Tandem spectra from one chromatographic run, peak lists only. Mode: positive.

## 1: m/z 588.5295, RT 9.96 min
588.5259[100] 586.6202[3] 586.5550[23] 586.4662[3] 586.4040[2] 586.3193[2]
585.6151[4] 585.5410[2] 526.5386[1] 226.9468[2] 135.0037[4]

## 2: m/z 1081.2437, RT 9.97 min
1081.2360[92] 1079.2336[100] 1079.1313[28] 1079.0502[12] 1078.9318[6] 816.5579[5]
810.5109[14] 810.4684[12] 802.5444[5] 784.4914[6] 565.0955[5] 375.0773[5]
373.0918[6] 359.0672[6] 352.8884[7] 301.0316[5] 299.0661[5] 294.9243[5]
239.0966[6] 226.9451[24] 218.9209[8] 216.9212[12]

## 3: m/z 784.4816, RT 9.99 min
784.4796[69] 745.4805[4] 741.4360[5] 647.5037[14] 647.4547[5] 528.2380[8]
480.2430[7] 463.2154[10] 349.2144[7] 301.2011[5] 185.9908[14] 185.0748[8]
184.0724[100] 167.9775[21] 164.0077[12] 124.9374[6] 120.9638[5]

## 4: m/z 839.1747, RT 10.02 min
839.1786[100] 784.4919[5] 431.0900[4] 430.0872[5] 373.0763[5] 372.0990[5]
371.1021[5] 361.0243[9] 360.0280[7] 359.0242[12] 358.0745[4] 357.0668[14]
356.0701[18] 355.0696[18] 301.0569[7] 300.0593[9] 299.0636[19] 285.0075[7]
226.9487[4] 225.0473[8] 223.0624[11] 167.0556[6]

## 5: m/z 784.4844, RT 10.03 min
784.4833[65] 782.5509[6] 782.2113[25] 782.0980[6] 781.2111[35] 745.4608[5]
647.4988[15] 645.4806[5] 625.5091[5] 528.2390[8] 480.2492[4] 463.2237[8]
415.2284[5] 349.2121[8] 185.9898[6] 185.0751[7] 184.0728[100] 167.9803[13]
164.0069[16] 146.9858[4] 120.9675[5]

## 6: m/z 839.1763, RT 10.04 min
839.1741[100] 431.0789[5] 429.0850[5] 373.0845[4] 371.0981[5] 361.0265[7]
360.0284[10] 359.0280[16] 358.0656[5] 357.0638[18] 356.0678[15] 355.0659[16]
301.0625[9] 300.0560[12] 299.0610[19] 287.0067[4] 286.0071[4] 285.0119[10]
225.0452[6] 224.0629[4] 223.0596[12] 167.0566[9]

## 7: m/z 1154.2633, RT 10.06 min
1154.2611[100] 822.6470[4] 811.5096[4] 447.1176[5] 445.1352[6] 430.0992[4]
429.0860[4] 373.0914[9] 372.1006[7] 372.0468[4] 371.0946[9] 357.0750[10]
357.0407[6] 356.0675[9] 355.0654[20] 299.0647[7] 297.0830[5] 226.9540[5]
225.0644[6] 223.0636[8] 223.0382[4] 218.9147[5]

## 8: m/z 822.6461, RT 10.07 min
822.6436[100] 820.7258[1] 819.5359[1] 819.4756[2] 753.5706[1] 752.5239[2]
693.4377[1] 692.5519[2] 691.5320[3] 672.5999[1] 641.5023[1] 569.4791[1]
355.0726[1] 301.0498[1] 299.0729[2] 299.0457[1] 239.0900[2] 190.0655[1]
184.0728[8] 167.0528[1] 158.9563[1] 100.0999[1]

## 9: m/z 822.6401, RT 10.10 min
822.6402[100] 765.5123[1] 752.5167[1] 693.4271[1] 692.5344[2] 691.5311[1]
691.4904[1] 685.4125[1] 641.5154[1] 577.4741[1] 570.4436[1] 484.3235[1]
299.0533[1] 264.2580[1] 239.0912[1] 226.9337[1] 184.0722[4] 181.0662[1]
167.0527[1] 158.9643[1] 146.9782[1] 121.1023[1]

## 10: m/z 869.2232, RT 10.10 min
869.2255[100] 802.5326[8] 619.4771[5] 429.0849[5] 373.0811[8] 371.1024[6]
361.0212[8] 360.0263[9] 359.0245[13] 358.0688[4] 357.0668[17] 356.0630[12]
355.0690[26] 301.0630[6] 300.0590[8] 299.0607[17] 286.0043[4] 285.0134[8]
239.0765[10] 238.0768[15] 237.0767[20] 223.0611[7]

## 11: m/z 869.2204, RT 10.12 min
869.2203[100] 802.5347[9] 743.4603[7] 619.4717[13] 373.0885[5] 361.0253[14]
360.0293[10] 359.0238[15] 358.0694[5] 357.0684[13] 356.0620[18] 355.0664[17]
301.0511[6] 300.0612[7] 299.0583[15] 285.0074[7] 239.0751[9] 238.0782[13]
237.0781[30] 225.0434[6] 223.0658[7] 167.0501[6]

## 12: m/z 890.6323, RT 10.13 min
824.6505[12] 823.6427[52] 823.4946[5] 822.6387[100] 822.4050[4] 563.0638[4]
355.0728[5]

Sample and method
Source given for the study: animalia
Instrument: maXis
Preparation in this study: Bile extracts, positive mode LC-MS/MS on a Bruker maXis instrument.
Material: bile
Method: positive mode LC-MS/MS, maXis
Data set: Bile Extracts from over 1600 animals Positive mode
